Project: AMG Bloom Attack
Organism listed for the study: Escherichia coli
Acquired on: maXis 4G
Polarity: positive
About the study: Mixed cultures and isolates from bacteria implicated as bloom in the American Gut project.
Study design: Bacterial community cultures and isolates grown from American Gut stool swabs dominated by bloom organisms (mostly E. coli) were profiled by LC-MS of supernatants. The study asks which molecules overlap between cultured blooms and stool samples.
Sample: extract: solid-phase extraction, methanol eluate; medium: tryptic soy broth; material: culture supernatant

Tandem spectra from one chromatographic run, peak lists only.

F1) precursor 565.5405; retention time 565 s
Mass	Intensity
219.1046	2
281.2798	19
282.2650	87
283.2671	21
299.2912	37
300.2985	9
309.3099	31
310.2953	100
311.2965	18
313.9394	2
327.3208	35
328.3244	7
563.3327	2
565.5381	67

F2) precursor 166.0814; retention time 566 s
Mass	Intensity
80.9389	9
81.0419	9
91.0487	5
95.0565	19
103.0525	11
119.9551	10
120.0736	96
121.0770	17
123.0764	7
124.0795	100
125.0647	11
137.0943	8
139.1155	9
140.1219	9
148.0822	8
149.0828	18
149.1170	12
150.1016	11

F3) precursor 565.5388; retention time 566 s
Mass	Intensity
281.2827	38
282.2645	93
283.2686	21
284.2733	4
299.2927	46
300.2946	7
301.3083	4
309.3103	23
310.2951	100
311.2981	20
327.3208	47
328.3255	10
565.5385	63

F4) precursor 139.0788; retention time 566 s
Mass	Intensity
82.0670	5
108.0735	12
109.0702	19
110.0713	5
112.0848	8
116.9684	6
120.0348	13
121.0696	36
123.0490	7
123.0644	8
139.0788	100

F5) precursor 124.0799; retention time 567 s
Mass	Intensity
80.0441	3
82.9264	3
106.0695	1
124.0803	100

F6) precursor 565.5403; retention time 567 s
Mass	Intensity
281.2837	27
282.2655	93
283.2700	17
299.2919	57
300.2967	16
309.3104	30
310.2968	84
311.2991	19
327.3209	57
328.3298	6
565.5411	100

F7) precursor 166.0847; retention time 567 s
Mass	Intensity
84.0346	9
95.0557	21
103.0492	35
108.8959	8
120.0471	10
120.0726	100
122.0789	5
124.0756	48
125.0416	14
125.0817	9
134.0780	11
139.1179	15
147.0868	14
149.0900	12
150.0802	8
154.0180	15

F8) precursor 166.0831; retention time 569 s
Mass	Intensity
82.9396	11
95.0532	9
103.0459	8
118.0606	7
119.0450	7
120.0729	100
123.0887	9
124.0808	74
125.0875	5
131.0430	6
135.0760	5
139.0747	6
139.1158	31
149.0143	8
149.0635	19
149.1071	8
166.0833	68

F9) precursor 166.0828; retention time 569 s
Mass	Intensity
84.0586	7
95.0539	15
103.0460	4
107.0557	7
110.0747	7
120.0447	7
120.0757	100
120.1285	12
121.0692	7
123.0878	6
124.0586	6
124.0810	67
125.0639	14
139.0730	5
139.1195	18
147.0839	19
149.0551	5
166.0859	93

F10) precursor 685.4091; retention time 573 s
Mass	Intensity
148.0699	1
251.0346	1
453.1933	1
459.2717	1
469.1787	1
497.2466	1
609.3767	1
647.1425	1
664.4278	1
664.4589	1
665.4272	1
685.4086	100

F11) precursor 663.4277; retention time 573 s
Mass	Intensity
119.0790	9
124.0667	4
171.0066	4
175.0139	4
251.0359	16
252.0620	4
255.1335	5
281.1569	4
282.1467	7
283.0972	4
307.1013	5
327.0625	35
328.0494	4
383.1219	23
384.1353	18
385.1263	5
439.1863	68
440.1910	18
441.1974	4
495.2451	49
496.2530	24
551.3060	28
552.2311	4
552.3157	8
607.3652	100
608.3722	28
661.4378	9
663.4312	71

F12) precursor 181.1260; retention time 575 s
Mass	Intensity
85.0273	23
111.0885	26
112.0886	26
121.0588	22
123.0846	23
127.0134	20
127.1098	26
135.0840	12
139.0732	19
139.0950	27
139.1189	24
151.0715	33
153.1325	52
154.1329	27
163.0415	33
164.0617	30
165.0924	25
181.1238	100

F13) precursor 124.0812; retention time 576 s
Mass	Intensity
97.0790	1
106.0678	2
112.0365	1
124.0816	100

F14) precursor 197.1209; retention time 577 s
Mass	Intensity
84.0397	8
85.0630	8
98.0555	7
99.0462	8
120.0763	13
122.0524	7
123.1108	5
127.0560	7
135.9637	5
136.1119	3
137.0833	8
141.1304	9
154.0658	6
169.1279	14
178.0321	10
197.1209	100

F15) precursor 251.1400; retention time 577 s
Mass	Intensity
110.0678	15
120.0782	9
130.0584	12
139.0417	9
140.1368	12
151.1170	12
178.1187	11
184.0362	8
193.1871	10
195.0996	10
205.0470	11
223.1380	13
234.0651	11
251.1419	100

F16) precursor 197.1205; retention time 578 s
Mass	Intensity
81.0379	6
82.0592	5
82.9427	2
98.0565	3
123.0764	5
129.0962	3
141.1337	4
163.0817	4
163.1412	3
169.1273	14
171.0890	4
197.1214	100

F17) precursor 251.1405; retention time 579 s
Mass	Intensity
110.0660	48
139.0789	10
166.0568	9
178.1390	10
181.8717	9
195.1003	20
204.0482	10
207.0968	8
249.1184	6
249.2107	8
251.1435	100

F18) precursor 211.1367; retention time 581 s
Mass	Intensity
86.0915	10
98.0526	5
99.0625	3
110.0531	7
136.1077	5
138.1142	13
154.0673	8
166.1146	4
168.0686	17
168.1248	4
183.1393	10
211.1368	100

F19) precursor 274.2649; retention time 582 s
Mass	Intensity
106.0786	5
159.0841	4
233.1178	7
255.1270	6
256.0880	5
256.2329	4
259.1317	5
274.2659	100

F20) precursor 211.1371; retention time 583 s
Mass	Intensity
86.0931	12
97.0979	3
98.0553	4
99.0749	3
105.0685	3
114.0995	6
123.0739	4
125.0599	3
135.1129	2
138.1260	4
140.0643	4
153.8374	3
154.0677	9
154.0901	4
164.1071	3
165.0954	3
168.0730	4
168.1284	4
169.0641	4
170.1833	7
178.0511	4
183.1381	5
193.1013	3
194.1119	4
211.1395	100

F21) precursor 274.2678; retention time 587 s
Mass	Intensity
84.0749	8
88.0730	6
160.0762	4
175.0904	7
196.1307	6
230.2440	7
272.0836	6
274.2690	100

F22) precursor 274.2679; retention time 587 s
Mass	Intensity
120.0768	4
129.0969	6
180.0714	4
212.2344	8
230.2521	5
248.1045	4
255.2639	8
259.1366	6
272.2718	5
274.2674	100

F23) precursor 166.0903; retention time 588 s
Mass	Intensity
93.0671	13
94.0864	12
95.0570	6
119.9429	5
120.0773	74
123.0918	10
124.0823	100
133.0734	6
135.0912	7
139.1185	11
147.0842	7
148.0720	6
148.0897	7
166.0935	64

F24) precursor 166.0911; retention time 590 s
Mass	Intensity
83.0567	6
96.0615	11
107.0540	7
108.0750	7
110.0670	8
120.0527	9
120.0804	51
122.0705	11
124.0848	100
125.0698	10
126.0745	18
131.0438	11
135.0895	6
137.0817	5
139.1187	30
147.0875	13
148.0819	12
149.0505	7
150.0856	9
166.0941	36

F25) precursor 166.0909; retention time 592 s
Mass	Intensity
84.0416	15
93.0652	8
95.0599	13
107.0491	7
109.0676	7
119.0558	6
120.0773	89
122.0775	13
123.0846	6
124.0572	4
124.0834	100
125.0677	9
125.0909	8
139.1169	7
147.0984	7
148.0844	7
166.0908	73

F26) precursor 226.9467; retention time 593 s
Mass	Intensity
83.0811	5
90.9732	100
102.9419	5
110.0652	6
111.1152	4
125.0689	6
132.1012	7
136.0919	5
141.0808	5
143.9531	9
145.9554	4
151.0695	7
158.9412	7
158.9608	23
161.9686	3
173.0773	6
179.9759	8
180.1108	7
181.0829	7
184.9070	4
209.0986	8
211.1151	18

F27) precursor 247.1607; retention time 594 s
Mass	Intensity
83.0599	11
99.0435	10
105.0315	5
124.0600	8
124.0838	100
125.0879	8
126.0760	9
134.0946	8
148.0837	19
162.9961	9
165.1119	26
206.1391	11
247.1595	7

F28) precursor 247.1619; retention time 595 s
Mass	Intensity
80.9447	9
83.0545	9
108.0662	10
120.0803	9
124.0839	100
135.0034	9
148.0831	8
160.0784	11
165.1095	23
188.1150	10
205.0553	8
206.0796	8
212.2222	7
229.0933	8

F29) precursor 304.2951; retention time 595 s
Mass	Intensity
80.9456	4
91.0505	23
163.1394	5
183.1090	6
191.1154	5
212.2363	17
213.2297	4
250.0516	6
302.3066	7
304.2961	100

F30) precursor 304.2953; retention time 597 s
Mass	Intensity
80.9404	5
91.0514	33
95.0106	6
160.0478	4
212.2391	20
213.2413	4
264.1644	6
302.3069	9
304.2946	100

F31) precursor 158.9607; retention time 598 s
Mass	Intensity
88.0201	10
90.9738	100
98.0995	10
135.9803	4

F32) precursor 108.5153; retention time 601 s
Mass	Intensity
77.9985	11
88.0025	11
88.9999	24
97.0086	100
98.0030	15
100.0110	14
106.0150	72
106.0503	8
106.1404	5

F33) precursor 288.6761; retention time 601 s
Mass	Intensity
80.0527	4
86.0951	33
95.0543	4
110.0688	93
111.0710	10
112.0816	4
116.0682	100
116.1482	4
118.0757	5
120.0662	5
124.0828	6
138.0636	5
161.1029	5
167.8723	4
169.1018	4
178.1306	7
180.8832	4
222.9741	4
223.1513	39
224.1604	4
228.1084	4
230.9574	4
232.8744	4
240.8797	4
251.1465	43
251.1815	6
252.1511	16
269.8472	4

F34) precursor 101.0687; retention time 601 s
Mass	Intensity
79.9992	3
88.0223	4
88.9993	18
89.9979	2
97.0082	5
98.0051	100
99.0042	11
101.0676	5

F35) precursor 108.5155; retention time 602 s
Mass	Intensity
76.9319	4
78.9973	6
82.9948	5
86.0071	12
87.0028	100
88.0043	35
89.0025	5
93.8654	5
95.0079	13
96.0067	95
96.0304	7
97.0075	84
98.0131	27
99.9521	9
106.0138	32

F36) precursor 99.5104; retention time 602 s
Mass	Intensity
78.9977	4
87.0032	3
88.0026	20
89.0005	7
96.0092	4
97.0073	100
98.0052	12

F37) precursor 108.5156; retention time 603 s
Mass	Intensity
77.9969	10
86.0043	11
87.0023	100
95.0092	10
96.0077	78
97.0088	8
98.0091	6
105.0124	9
106.0126	8
107.0121	4

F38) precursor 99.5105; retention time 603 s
Mass	Intensity
74.9336	5
87.0029	26
88.0028	47
89.0011	3
90.9482	4
96.0074	18
97.0074	100
97.1151	2
98.0054	16

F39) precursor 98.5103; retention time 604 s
Mass	Intensity
77.9969	7
86.0033	2
87.0022	99
88.0032	13
88.0216	2
95.0102	4
96.0073	100
97.0074	18

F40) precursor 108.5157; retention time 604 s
Mass	Intensity
76.9996	3
77.9965	10
86.0056	5
87.0023	100
88.0042	2
95.0083	9
96.0076	77
105.0131	12

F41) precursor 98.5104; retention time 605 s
Mass	Intensity
77.9966	7
82.9959	2
87.0024	100
88.0020	5
90.9458	7
95.0104	5
96.0077	91
97.0077	10

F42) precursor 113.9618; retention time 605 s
Mass	Intensity
89.9637	2
89.9995	2
90.9461	100
91.9498	3
92.9482	3
99.0096	4
100.9421	21
102.9460	3
108.9562	27
113.9616	98

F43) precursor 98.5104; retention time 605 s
Mass	Intensity
77.9976	8
86.0042	3
87.0026	100
88.0021	3
90.9451	7
95.0103	5
96.0078	94
97.0093	3

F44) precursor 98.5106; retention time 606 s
Mass	Intensity
77.9972	4
86.0050	3
87.0023	100
88.0039	3
90.9459	6
95.0099	5
96.0078	85
97.0086	4

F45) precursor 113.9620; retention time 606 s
Mass	Intensity
90.9462	100
91.9464	2
100.9413	19
108.9562	17
113.9618	98

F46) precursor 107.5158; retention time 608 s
Mass	Intensity
86.0040	100
87.0033	50
88.9062	7
88.9294	19
95.0094	75
96.0072	9
97.9515	6
98.0176	8
99.9455	9
100.9427	9
104.0815	4
104.1293	4

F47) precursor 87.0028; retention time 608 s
Mass	Intensity
75.0033	20
87.0039	100

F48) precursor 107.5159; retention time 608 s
Mass	Intensity
78.0031	17
85.0251	6
86.0046	100
87.0028	67
88.9459	6
90.9440	15
95.0114	66
96.0063	39
96.0418	9

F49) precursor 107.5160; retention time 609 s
Mass	Intensity
77.0009	7
86.0046	100
87.0029	22
88.9311	7
89.9309	6
90.9019	5
93.0194	15
95.0109	40
96.0087	20
97.0091	6
97.9521	6
99.0132	6
104.0130	11
104.0315	4
106.0135	7

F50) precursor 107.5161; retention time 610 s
Mass	Intensity
76.9994	8
86.0058	100
87.0044	40
88.0064	11
88.9319	9
90.8990	5
95.0112	85
96.0079	25
97.0091	6
97.0368	9
97.9522	10
98.9472	11
104.0349	8
105.0128	18

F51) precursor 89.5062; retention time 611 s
Mass	Intensity
77.9983	7
86.0055	3
87.0032	100
